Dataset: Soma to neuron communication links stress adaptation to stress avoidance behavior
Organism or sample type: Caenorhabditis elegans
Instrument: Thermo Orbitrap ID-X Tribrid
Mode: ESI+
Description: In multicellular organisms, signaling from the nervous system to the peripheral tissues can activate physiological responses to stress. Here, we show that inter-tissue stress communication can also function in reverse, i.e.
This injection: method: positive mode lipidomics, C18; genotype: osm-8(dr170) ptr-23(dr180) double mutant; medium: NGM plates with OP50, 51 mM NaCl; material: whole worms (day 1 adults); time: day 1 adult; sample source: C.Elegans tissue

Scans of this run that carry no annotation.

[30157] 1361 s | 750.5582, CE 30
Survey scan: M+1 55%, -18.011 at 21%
88.1120 / 999

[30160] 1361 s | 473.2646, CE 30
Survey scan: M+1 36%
52.7823 / 197; 59.0604 / 999; 81.2687 / 235; 87.2000 / 208; 90.2908 / 185; 193.5943 / 185;
194.5451 / 184

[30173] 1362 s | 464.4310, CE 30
74.0963 / 999; 88.1120 / 170; 90.9759 / 67; 106.2884 / 55; 180.3667 / 54; 184.4054 / 55

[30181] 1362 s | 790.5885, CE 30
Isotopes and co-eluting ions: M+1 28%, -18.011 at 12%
89.0598 / 999; 102.8800 / 367; 133.0860 / 574; 166.0642 / 388; 184.0733 / 729; 191.1105 / 532;
321.9781 / 436; 366.3144 / 429

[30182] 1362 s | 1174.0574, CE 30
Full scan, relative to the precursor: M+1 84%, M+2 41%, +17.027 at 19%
125.0472 / 934; 161.0706 / 825; 623.9310 / 999; 944.7502 / 893; 998.0471 / 981

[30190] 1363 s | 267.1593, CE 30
71.5474 / 857; 105.1297 / 830; 108.4174 / 999

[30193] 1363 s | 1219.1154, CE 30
611.6601 / 767; 672.5009 / 613; 917.8267 / 999; 1024.5378 / 603

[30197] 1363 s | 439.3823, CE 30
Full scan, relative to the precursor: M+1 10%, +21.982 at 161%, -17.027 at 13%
62.8491 / 730; 94.8287 / 647; 137.5370 / 743; 193.8655 / 674; 196.7851 / 775; 239.1481 / 999

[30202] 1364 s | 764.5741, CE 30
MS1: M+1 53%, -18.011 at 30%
102.1274 / 999

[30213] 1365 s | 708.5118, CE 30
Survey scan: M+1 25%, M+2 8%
86.8906 / 417; 104.8738 / 321; 122.0341 / 318; 252.1239 / 400; 381.1371 / 407; 476.0115 / 419;
495.2654 / 999; 551.3269 / 780; 607.3866 / 528; 618.0599 / 325

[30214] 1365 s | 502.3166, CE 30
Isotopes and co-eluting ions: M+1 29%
88.1119 / 999; 107.0259 / 232; 176.1280 / 215; 180.0102 / 211; 215.0591 / 210

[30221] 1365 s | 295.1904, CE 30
74.9504 / 814; 137.9676 / 870; 208.2625 / 790; 212.0555 / 786; 241.7592 / 872; 278.7271 / 999

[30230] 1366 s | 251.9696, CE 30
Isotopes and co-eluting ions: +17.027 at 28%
60.9423 / 141; 90.0400 / 134; 102.1278 / 999; 118.1224 / 158

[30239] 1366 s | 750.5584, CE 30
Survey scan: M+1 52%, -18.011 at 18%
88.1120 / 999

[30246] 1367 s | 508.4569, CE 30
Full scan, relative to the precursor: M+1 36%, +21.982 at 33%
74.0157 / 348; 88.1121 / 999; 93.0725 / 426; 242.2514 / 362

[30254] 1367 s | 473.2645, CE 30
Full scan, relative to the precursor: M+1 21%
55.9488 / 267; 59.0603 / 999; 88.1118 / 357; 102.1280 / 374; 125.8297 / 349; 146.0494 / 287

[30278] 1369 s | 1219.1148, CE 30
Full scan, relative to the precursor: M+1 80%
129.1018 / 820; 140.9308 / 743; 143.0720 / 855; 148.0137 / 704; 148.0283 / 798; 158.9522 / 727;
171.0011 / 781; 181.0925 / 722; 181.9671 / 829; 184.0269 / 757; 194.1178 / 762; 228.9520 / 730;
258.0760 / 721; 283.2134 / 795; 293.9196 / 847; 321.0152 / 860; 326.1186 / 785; 326.2658 / 814;
334.1068 / 760; 335.2026 / 707; 339.3987 / 939; 357.1028 / 825; 391.1292 / 817; 395.0376 / 830;
416.4518 / 764; 499.8162 / 935; 531.1534 / 767; 576.5356 / 779; 622.3677 / 752; 641.4948 / 876;
666.1583 / 723; 673.8696 / 829; 678.5308 / 987; 737.8837 / 841; 885.8036 / 812; 1190.2106 / 999

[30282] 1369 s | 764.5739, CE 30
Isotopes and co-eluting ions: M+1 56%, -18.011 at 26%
102.1274 / 999

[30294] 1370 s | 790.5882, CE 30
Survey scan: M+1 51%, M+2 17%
87.0999 / 403; 89.0596 / 999; 133.0863 / 418; 228.2802 / 359; 592.2817 / 493

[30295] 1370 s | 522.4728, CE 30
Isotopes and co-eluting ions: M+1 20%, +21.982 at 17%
88.1121 / 999; 102.1278 / 491; 139.9703 / 479; 180.8324 / 443

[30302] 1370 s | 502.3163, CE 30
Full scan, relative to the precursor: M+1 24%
88.1120 / 999; 136.1426 / 228; 390.9939 / 241; 484.1852 / 225

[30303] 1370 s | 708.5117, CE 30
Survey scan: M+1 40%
322.2511 / 463; 495.2645 / 866; 525.7735 / 484; 551.3292 / 999; 607.3900 / 930; 663.4486 / 477

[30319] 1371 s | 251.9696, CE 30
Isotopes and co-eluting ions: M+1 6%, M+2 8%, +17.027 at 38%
54.2859 / 150; 98.8226 / 161; 102.1275 / 999; 180.9677 / 140

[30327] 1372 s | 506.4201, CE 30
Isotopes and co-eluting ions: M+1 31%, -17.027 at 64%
85.1863 / 743; 88.1122 / 999; 88.2238 / 824; 107.9473 / 858; 108.8193 / 898; 116.3295 / 911;
315.4471 / 864

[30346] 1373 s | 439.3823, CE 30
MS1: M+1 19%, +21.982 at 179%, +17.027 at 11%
89.0593 / 999; 95.0455 / 578; 117.9881 / 552; 133.0857 / 700; 144.0686 / 664; 148.1717 / 520;
258.1456 / 638; 294.1182 / 539; 371.3448 / 530; 382.9673 / 502

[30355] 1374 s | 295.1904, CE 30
69.9211 / 891; 81.9513 / 943; 273.9427 / 999

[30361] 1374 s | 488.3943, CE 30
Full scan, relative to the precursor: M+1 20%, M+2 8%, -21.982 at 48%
74.0817 / 666; 88.1117 / 999; 95.0688 / 618; 208.1188 / 561; 217.2000 / 695; 232.8558 / 682

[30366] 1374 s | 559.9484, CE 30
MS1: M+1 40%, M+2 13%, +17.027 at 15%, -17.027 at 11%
77.0275 / 488; 120.9075 / 455; 227.1209 / 528; 543.9060 / 999

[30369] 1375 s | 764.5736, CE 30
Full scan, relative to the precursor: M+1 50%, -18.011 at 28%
102.1275 / 999

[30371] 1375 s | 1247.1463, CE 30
162.3143 / 775; 213.3389 / 851; 366.2326 / 999; 578.9276 / 886

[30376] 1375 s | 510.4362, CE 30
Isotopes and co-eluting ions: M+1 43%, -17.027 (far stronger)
59.4931 / 832; 76.2285 / 885; 77.5015 / 765; 96.5876 / 818; 381.1041 / 999; 442.6958 / 848

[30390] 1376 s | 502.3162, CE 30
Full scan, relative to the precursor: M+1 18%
55.7114 / 250; 86.1423 / 196; 88.1120 / 999; 113.2546 / 267; 149.7643 / 226; 171.5888 / 242

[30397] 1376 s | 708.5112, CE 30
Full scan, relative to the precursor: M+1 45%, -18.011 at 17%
253.7683 / 334; 367.6515 / 328; 495.2652 / 999; 551.3284 / 806; 607.3958 / 422; 636.2477 / 300;
640.7219 / 274

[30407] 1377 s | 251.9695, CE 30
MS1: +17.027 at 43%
102.1275 / 999; 124.7878 / 202; 127.8947 / 197; 212.8584 / 230; 214.2776 / 230

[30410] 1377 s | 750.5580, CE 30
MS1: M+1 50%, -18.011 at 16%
88.1119 / 999

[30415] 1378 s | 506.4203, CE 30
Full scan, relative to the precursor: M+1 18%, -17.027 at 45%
88.1116 / 999; 121.0590 / 460; 150.8779 / 435; 338.8736 / 511; 454.3574 / 429

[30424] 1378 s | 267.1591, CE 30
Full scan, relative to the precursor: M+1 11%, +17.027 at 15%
58.7274 / 892; 66.4821 / 899; 102.5625 / 831; 117.6718 / 999; 120.8325 / 874; 126.1640 / 857

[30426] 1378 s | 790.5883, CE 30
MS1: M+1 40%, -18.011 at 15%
89.0597 / 999; 133.0856 / 701; 184.0736 / 521; 186.0804 / 457; 229.9264 / 485; 314.0066 / 418;
383.2735 / 353; 473.6903 / 430

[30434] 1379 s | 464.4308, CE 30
74.0963 / 999; 88.1121 / 89; 99.0190 / 66; 329.2859 / 80

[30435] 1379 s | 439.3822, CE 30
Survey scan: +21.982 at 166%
58.1813 / 603; 89.0595 / 999; 117.1072 / 553; 400.5631 / 591
